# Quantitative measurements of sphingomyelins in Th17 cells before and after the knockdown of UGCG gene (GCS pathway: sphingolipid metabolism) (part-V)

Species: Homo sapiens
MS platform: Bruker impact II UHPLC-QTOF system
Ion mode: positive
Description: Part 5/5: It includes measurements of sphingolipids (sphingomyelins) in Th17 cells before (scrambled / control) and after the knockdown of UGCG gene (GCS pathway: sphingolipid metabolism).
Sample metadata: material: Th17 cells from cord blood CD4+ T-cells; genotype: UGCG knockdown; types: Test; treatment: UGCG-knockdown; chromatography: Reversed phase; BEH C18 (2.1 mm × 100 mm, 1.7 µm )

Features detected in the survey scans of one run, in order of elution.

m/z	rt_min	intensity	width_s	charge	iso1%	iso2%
511.352	6.08	1.5e3	4	-	-	-
774.247	6.08	1.4e3	4	1	74	58
491.425	6.08	1.2e3	3	-	-	-
576.343	6.08	7.3e2	3	-	-	-
705.359	6.08	4.3e3	4	1	59	58
716.552	6.08	3.5e3	6	-	-	-
594.424	6.08	2.4e3	4	1	43	24
490.422	6.08	2.2e3	5	-	-	-
602.413	6.08	1.9e3	4	1	35	-
754.476	6.08	1.6e3	4	1	57	57
786.443	6.08	1.5e3	4	1	46	55
785.527	6.08	1.4e3	6	-	-	-
911.555	6.08	9.6e2	5	-	-	-
547.467	6.08	7.0e2	3	-	-	-
773.493	6.08	6.8e2	9	-	-	-
780.497	6.09	2.7e3	3	-	-	-
781.503	6.09	2.4e3	5	1	68	27
578.449	6.09	1.4e3	3	-	-	-
847.494	6.09	1.3e3	3	-	-	-
850.510	6.09	9.3e2	3	-	-	-
659.479	6.09	8.3e2	11	-	-	-
779.508	6.10	3.6e3	4	-	-	-
907.647	6.10	1.1e3	9	2	85	-
798.596	6.10	8.9e2	11	-	-	-
825.509	6.10	7.0e2	3	-	-	-
875.541	6.11	1.8e3	4	1	53	-
748.540	6.11	1.1e3	8	1	62	-
344.225	6.11	7.2e2	13	-	-	-
703.504	6.11	7.1e2	14	-	-	-
807.555	6.12	2.6e3	5	1	83	47
861.664	6.12	1.4e3	6	1	59	-
972.672	6.12	1.3e3	5	1	61	-
734.523	6.12	1.2e3	5	1	76	-
706.413	6.12	8.4e2	4	-	-	-
838.521	6.12	7.3e2	3	-	-	-
762.553	6.13	1.4e3	5	-	-	-
664.330	6.13	9.9e2	7	-	-	-
849.472	6.13	7.4e2	3	1	79	-
722.584	6.13	7.0e2	5	-	-	-
904.725	6.13	7.0e2	4	-	-	-
707.487	6.14	3.3e3	5	-	-	-
792.599	6.14	3.3e3	5	1	58	-
1325.881	6.14	3.1e3	4	1	96	41
848.663	6.14	2.5e3	5	1	55	-
833.298	6.14	1.8e3	5	1	54	95
753.418	6.14	1.8e3	4	1	44	-
825.267	6.14	1.8e3	5	1	49	48
821.438	6.14	1.5e3	5	1	65	57
778.548	6.14	1.5e3	5	1	57	-
823.269	6.14	1.5e3	5	3	92	-
793.408	6.14	1.5e3	6	1	60	63
759.520	6.14	1.2e3	4	-	-	-
1387.801	6.14	1.1e3	3	1	84	92
791.495	6.14	9.9e2	5	-	-	-
596.520	6.14	9.7e2	4	-	-	-
663.184	6.14	9.2e2	4	-	-	-
753.538	6.14	8.9e2	6	-	-	-
702.583	6.14	7.9e2	5	-	-	-
725.371	6.14	4.7e3	5	1	46	54
572.485	6.14	3.4e3	5	1	40	-
694.491	6.14	2.9e3	5	1	52	82
764.533	6.14	2.3e3	4	1	76	-
767.510	6.14	1.5e3	10	-	-	-
793.358	6.14	1.3e3	5	1	48	58
1075.699	6.14	1.1e3	5	1	66	-
664.233	6.14	9.7e2	4	-	-	-
814.533	6.14	8.9e2	4	-	-	-
963.579	6.14	8.6e2	4	-	-	-
821.407	6.14	8.1e2	4	-	-	-
824.272	6.14	7.8e2	4	-	-	-
834.217	6.15	2.3e3	5	-	-	-
763.555	6.15	9.9e2	5	-	-	-
704.517	6.16	2.3e3	6	1	38	-
835.216	6.16	2.1e3	4	1	79	36
648.492	6.16	1.7e3	4	1	43	-
837.613	6.16	1.6e3	5	1	34	-
885.634	6.16	1.1e3	9	1	66	-
766.565	6.16	9.2e2	8	-	-	-
593.414	6.17	2.5e3	8	-	-	-
408.365	6.17	7.0e2	6	-	-	-
740.553	6.18	4.0e3	3	-	-	-
521.392	6.18	1.4e3	5	1	51	-
239.886	6.18	1.0e3	4	-	-	-
655.562	6.18	9.1e2	5	-	-	-
782.492	6.18	7.7e2	7	-	-	-
833.581	6.18	7.3e2	4	-	-	-
863.622	6.19	1.4e3	7	2	85	-
780.493	6.19	1.3e3	5	-	-	-
581.558	6.19	1.0e3	3	-	-	-
529.457	6.19	8.2e2	4	-	-	-
545.454	6.19	7.4e2	3	-	-	-
886.136	6.19	9.9e2	9	-	-	-
603.435	6.19	8.9e2	5	-	-	-
789.762	6.20	4.5e3	5	-	-	-
694.630	6.20	1.9e3	5	1	57	-
832.577	6.20	1.0e3	6	-	-	-
583.410	6.20	7.1e2	4	-	-	-
469.390	6.20	6.9e2	4	-	-	-
619.429	6.21	2.7e3	5	1	47	-
635.384	6.21	1.7e3	4	1	44	-
368.217	6.21	1.0e3	5	-	-	-
659.463	6.21	9.3e2	3	-	-	-
488.353	6.21	7.0e2	5	-	-	-
672.522	6.21	6.8e2	11	-	-	-
363.074	6.21	6.8e2	4	-	-	-
598.500	6.22	1.4e3	8	-	-	-
788.756	6.22	1.3e3	4	-	-	-
645.445	6.22	1.2e3	5	-	-	-
708.841	6.22	1.2e3	5	-	-	-
864.625	6.22	9.2e2	9	-	-	-
655.467	6.22	7.7e2	4	-	-	-
457.269	6.22	7.2e2	4	-	-	-
797.618	6.22	6.9e2	3	-	-	-
546.505	6.23	1.1e3	4	-	-	-
592.467	6.24	1.4e3	5	1	57	-
841.609	6.24	1.3e3	8	2	89	-
911.556	6.24	1.2e3	4	-	-	-
554.510	6.24	1.1e3	4	-	-	-
576.492	6.24	9.8e2	4	-	-	-
693.831	6.24	7.8e2	4	3	129	-
944.551	6.24	2.0e3	6	1	53	-
960.519	6.24	1.5e3	6	1	59	-
881.513	6.24	1.2e3	5	-	-	-
958.473	6.24	9.9e2	4	-	-	-
646.407	6.24	7.7e2	4	-	-	-
761.328	6.24	7.6e2	4	-	-	-
761.285	6.24	6.9e2	2	-	-	-
876.564	6.25	2.8e3	6	1	54	-
783.066	6.25	2.6e3	4	-	-	-
896.434	6.25	1.9e3	4	1	45	81
920.399	6.25	1.6e3	4	-	-	-
922.397	6.25	1.5e3	5	1	53	59
760.376	6.25	1.5e3	4	-	-	-
916.503	6.25	1.4e3	5	-	-	-
883.513	6.25	1.3e3	6	-	-	-
761.463	6.25	1.3e3	4	-	-	-
812.538	6.25	1.1e3	8	-	-	-
838.551	6.25	1.1e3	10	1	65	-
760.917	6.25	9.5e2	4	-	-	-
761.072	6.25	9.0e2	4	-	-	-
932.471	6.25	8.2e2	5	-	-	-
761.712	6.25	8.0e2	3	2	85	-
906.463	6.26	3.0e3	5	1	49	-
770.057	6.26	2.7e3	3	-	-	-
854.539	6.26	2.3e3	4	1	46	54
565.419	6.26	1.8e3	5	1	43	-
930.427	6.26	1.8e3	4	1	48	89
760.213	6.26	1.6e3	4	2	61	-
761.473	6.26	1.3e3	5	-	-	-
854.445	6.26	1.3e3	5	-	-	-
856.499	6.26	1.1e3	4	-	-	-
760.891	6.26	9.8e2	4	-	-	-
761.045	6.26	8.8e2	4	-	-	-
986.520	6.26	8.6e2	5	-	-	-
864.563	6.26	8.4e2	4	-	-	-
869.500	6.26	7.9e2	3	-	-	-
764.540	6.26	7.8e2	5	-	-	-
761.798	6.26	7.5e2	3	-	-	-
581.394	6.26	6.9e2	5	-	-	-
840.509	6.27	5.1e3	4	1	50	29
864.473	6.27	4.7e3	4	1	44	52
880.452	6.27	3.1e3	4	1	51	81
834.593	6.27	1.7e3	5	1	63	-
757.050	6.27	1.6e3	3	-	-	-
906.413	6.27	1.4e3	3	-	-	-
950.483	6.27	1.3e3	5	1	66	-
924.468	6.27	1.3e3	4	1	63	-
820.098	6.27	1.2e3	6	-	-	-
896.382	6.27	1.2e3	3	-	-	-
882.514	6.27	1.1e3	5	-	-	-
874.532	6.27	1.1e3	5	-	-	-
734.826	6.27	1.0e3	4	-	-	-
734.770	6.27	1.0e3	4	-	-	-
735.388	6.27	9.2e2	3	-	-	-
856.445	6.27	8.9e2	3	-	-	-
792.613	6.27	7.8e2	3	-	-	-
870.421	6.28	1.5e3	6	1	59	95
725.551	6.28	1.5e3	18	-	-	-
904.413	6.28	1.3e3	3	-	-	-
857.495	6.28	1.1e3	4	1	59	-
855.500	6.28	1.1e3	4	-	-	-
816.548	6.28	1.1e3	4	-	-	-
894.386	6.28	1.1e3	4	-	-	-
679.155	6.28	9.6e2	5	-	-	-
623.457	6.28	9.1e2	5	-	-	-
554.454	6.28	8.4e2	4	-	-	-
733.511	6.28	8.1e2	7	-	-	-
815.623	6.28	7.0e2	4	-	-	-
748.522	6.29	1.5e3	7	1	65	-
753.558	6.29	1.3e3	4	-	-	-
639.434	6.29	9.2e2	6	-	-	-
572.522	6.29	7.6e2	3	-	-	-
1072.295	6.30	1.8e3	4	1	99	109
845.530	6.30	1.7e3	4	1	64	36
592.411	6.30	1.1e3	6	-	-	-
852.452	6.30	8.1e2	3	-	-	-
594.417	6.30	7.8e2	6	-	-	-
719.599	6.30	2.3e3	4	1	65	-
812.516	6.30	2.2e3	3	1	52	31
830.472	6.30	1.9e3	4	1	53	45
